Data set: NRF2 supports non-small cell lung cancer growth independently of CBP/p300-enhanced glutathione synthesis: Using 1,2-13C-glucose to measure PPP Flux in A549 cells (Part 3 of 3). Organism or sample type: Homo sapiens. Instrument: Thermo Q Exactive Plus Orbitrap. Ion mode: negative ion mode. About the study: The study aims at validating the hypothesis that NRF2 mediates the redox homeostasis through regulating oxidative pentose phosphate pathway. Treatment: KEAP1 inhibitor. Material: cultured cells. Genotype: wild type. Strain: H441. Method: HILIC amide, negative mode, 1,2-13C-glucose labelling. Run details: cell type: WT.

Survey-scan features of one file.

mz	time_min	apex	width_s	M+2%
121.028	0.14	8.9e5	7	-
130.991	0.14	3.7e5	1	-
115.920	0.14	2.9e5	1	-
60.016	0.14	4.0e6	1	-
73.028	0.14	7.6e5	1	-
232.975	0.15	3.0e5	1	-
98.024	0.16	2.4e6	2	7
95.024	0.16	4.8e5	12	-
132.867	0.16	3.1e5	4	-
73.028	0.16	1.1e6	1	-
127.000	0.16	9.7e5	4	-
87.044	0.16	8.1e5	5	-
75.008	0.16	3.2e5	9	-
112.998	0.16	3.1e5	9	-
337.906	0.16	9.3e5	6	-
143.107	0.16	6.4e5	4	-
117.928	0.16	6.2e5	14	-
112.050	0.16	5.8e5	3	-
156.990	0.16	5.0e5	73	-
83.024	0.16	4.6e5	15	-
339.904	0.16	4.6e5	4	-
96.008	0.17	4.2e5	8	-
86.024	0.17	3.9e5	12	-
98.024	0.17	1.9e6	3	-
73.028	0.17	1.1e6	1	-
101.060	0.17	1.0e6	14	-
115.075	0.17	9.1e5	6	-
99.019	0.17	3.2e5	13	-
249.099	0.17	3.2e5	4	-
134.046	0.18	2.6e6	86	-
160.911	0.18	2.0e6	41	-
194.905	0.18	9.8e5	47	-
72.008	0.18	3.9e5	10	-
171.138	0.19	4.7e5	61	-
123.055	0.19	3.7e5	15	-
157.123	0.19	6.9e5	13	-
65.013	0.20	1.4e6	4	-
119.034	0.20	3.5e5	4	-
61.017	0.20	4.9e6	2	-
115.039	0.20	4.5e5	14	-
129.091	0.20	7.5e5	37	-
248.846	0.21	3.5e5	7	-
87.044	0.22	7.1e5	13	-
185.154	0.23	4.2e5	103	-
158.911	0.23	2.0e6	41	-
84.950	0.23	3.8e5	6	-
112.050	0.23	5.6e5	10	-
143.107	0.25	6.9e5	39	-
69.008	0.25	4.9e5	17	-
213.186	0.25	3.0e5	118	-
82.953	0.26	9.8e5	19	-
119.016	0.26	7.9e5	27	-
249.100	0.26	3.5e5	6	-
179.037	0.26	3.3e5	54	-
127.001	0.29	8.0e5	2	-
127.000	0.30	9.0e5	2	-
119.034	0.30	3.9e5	13	-
248.846	0.32	3.3e5	8	-
127.000	0.36	9.5e5	4	-
401.078	0.36	8.9e5	46	-
73.028	0.36	8.1e5	9	-
429.073	0.37	3.0e5	46	-
65.013	0.38	2.3e6	10	-
249.100	0.39	3.5e5	8	-
127.000	0.43	1.0e6	4	-
208.934	0.43	5.9e5	46	-
172.957	0.44	8.4e5	48	-
112.050	0.44	5.1e5	49	-
123.055	0.44	3.6e5	8	-
135.970	0.45	8.3e5	25	-
248.846	0.45	3.5e5	6	-
119.946	0.46	5.3e5	24	-
127.000	0.51	9.8e5	3	-
249.100	0.51	3.4e5	7	-
73.028	0.52	7.3e5	20	-
119.034	0.53	3.6e5	3	-
65.013	0.54	2.8e6	27	-
98.024	0.54	7.8e5	10	-
119.034	0.56	3.5e5	2	-
248.846	0.57	3.3e5	9	-
155.001	0.61	1.9e6	116	-
127.000	0.61	9.9e5	4	-
135.970	0.62	8.0e5	8	-
119.946	0.62	5.3e5	12	-
248.960	0.62	5.2e5	175	-
119.016	0.64	8.2e5	6	-
127.000	0.65	1.0e6	2	-
116.933	0.65	3.3e5	11	-
119.034	0.66	3.5e5	8	-
249.100	0.67	3.5e5	8	-
305.082	0.69	7.4e5	3	-
98.024	0.69	7.2e5	11	-
248.984	0.72	4.8e5	64	-
248.846	0.72	3.4e5	11	-
232.925	0.72	4.0e5	47	-
61.017	0.73	5.1e6	3	-
127.000	0.74	1.0e6	1	-
167.931	0.74	3.4e5	47	-
61.017	0.74	5.0e6	2	-
213.055	0.74	6.6e5	3	-
127.000	0.76	1.1e6	3	-
117.928	0.76	5.0e5	29	-
248.963	0.76	4.9e5	6	-
119.034	0.77	3.8e5	24	-
347.044	0.77	4.0e5	38	-
61.017	0.78	5.0e6	3	-
127.000	0.81	1.0e6	2	-
129.091	0.81	4.2e5	3	-
98.948	0.83	4.4e5	3	-
293.180	0.84	3.5e5	3	-
61.017	0.84	5.0e6	3	-
265.148	0.84	1.4e6	3	6
253.083	0.84	8.9e5	3	-
339.200	0.84	4.4e5	4	-
325.184	0.85	1.5e6	4	5
87.002	0.86	1.5e6	4	-
212.979	0.86	2.4e6	58	-
311.169	0.86	2.1e6	3	6
297.153	0.86	1.3e6	3	-
209.085	0.86	3.4e5	3	-
86.006	0.87	3.2e5	4	-
135.970	0.87	1.8e6	2	-
93.008	0.87	4.8e5	3	-
172.991	0.88	8.0e5	4	-
135.970	0.90	3.6e6	3	5
215.002	0.90	2.4e6	3	4
182.009	0.90	8.3e5	3	-
127.001	0.91	9.2e5	1	-
251.096	0.91	3.8e5	3	-
65.013	0.91	2.2e6	4	-
327.164	0.91	5.2e5	4	-
92.995	0.92	5.3e5	5	-
162.902	0.92	4.1e5	3	-
213.963	0.92	3.1e5	3	-
209.004	0.92	2.9e5	6	-
144.991	0.92	4.6e5	4	-
318.905	0.92	3.6e5	3	-
176.997	0.93	3.2e5	6	-
249.100	0.93	3.2e5	11	-
116.933	0.93	5.0e6	1	-
146.907	0.94	1.9e6	4	-
227.038	0.94	5.3e5	4	-
281.249	0.94	3.6e5	117	-
235.841	0.94	3.1e5	3	-
123.901	0.94	2.5e6	2	-
127.000	0.94	1.1e6	8	-
148.906	0.95	8.8e5	4	-
420.251	0.95	1.7e6	2	-
147.946	0.95	1.6e6	5	-
269.131	0.95	8.0e5	3	-
68.995	0.95	6.3e5	3	-
374.245	0.96	4.9e6	3	3
126.904	0.96	3.1e6	2	-
123.901	0.96	2.7e6	3	-
434.266	0.96	2.3e6	3	-
236.879	0.96	9.2e5	4	-
216.830	0.96	4.8e5	4	-
105.954	0.96	4.2e5	4	-
488.238	0.96	3.6e5	2	-
237.839	0.96	3.0e5	3	-
214.832	0.96	1.2e6	4	-
212.834	0.96	1.0e6	4	-
294.800	0.96	9.1e5	3	-
158.060	0.96	8.9e5	2	-
103.955	0.96	7.6e5	6	-
89.940	0.96	5.0e5	7	-
437.241	0.96	8.5e5	3	-
292.802	0.96	7.3e5	3	-
426.839	0.96	6.4e5	4	-
304.771	0.96	5.6e5	3	-
410.222	0.96	3.4e5	2	-
149.944	0.97	7.5e5	5	-
217.836	0.97	6.6e5	3	-
428.837	0.97	5.6e5	4	-
306.769	0.97	4.5e5	3	-
127.896	0.97	4.5e5	7	-
370.916	0.97	2.9e5	9	-
223.028	0.97	4.6e6	2	10
126.904	0.97	3.2e6	3	-
215.837	0.97	1.4e6	3	-
119.016	0.97	7.9e5	15	-
117.928	0.97	5.7e5	11	-
224.027	0.97	5.3e5	2	-
240.058	0.98	1.5e6	2	-
127.000	0.98	1.1e6	3	-
296.798	0.98	4.3e5	3	-
438.808	0.98	3.6e5	3	-
437.803	0.98	3.2e5	4	-
61.987	0.98	4.9e6	4	-
227.201	0.98	2.7e6	3	-
213.022	0.98	2.3e6	3	-
119.975	0.98	9.7e5	4	-
241.217	0.98	4.0e5	34	-
207.012	0.98	3.3e5	3	-
215.002	0.99	1.2e6	4	-
125.899	0.99	1.0e6	8	-
181.991	0.99	4.1e5	4	-
269.049	0.99	3.6e5	3	-
65.013	0.99	1.8e6	2	-
91.029	0.99	6.9e5	3	-
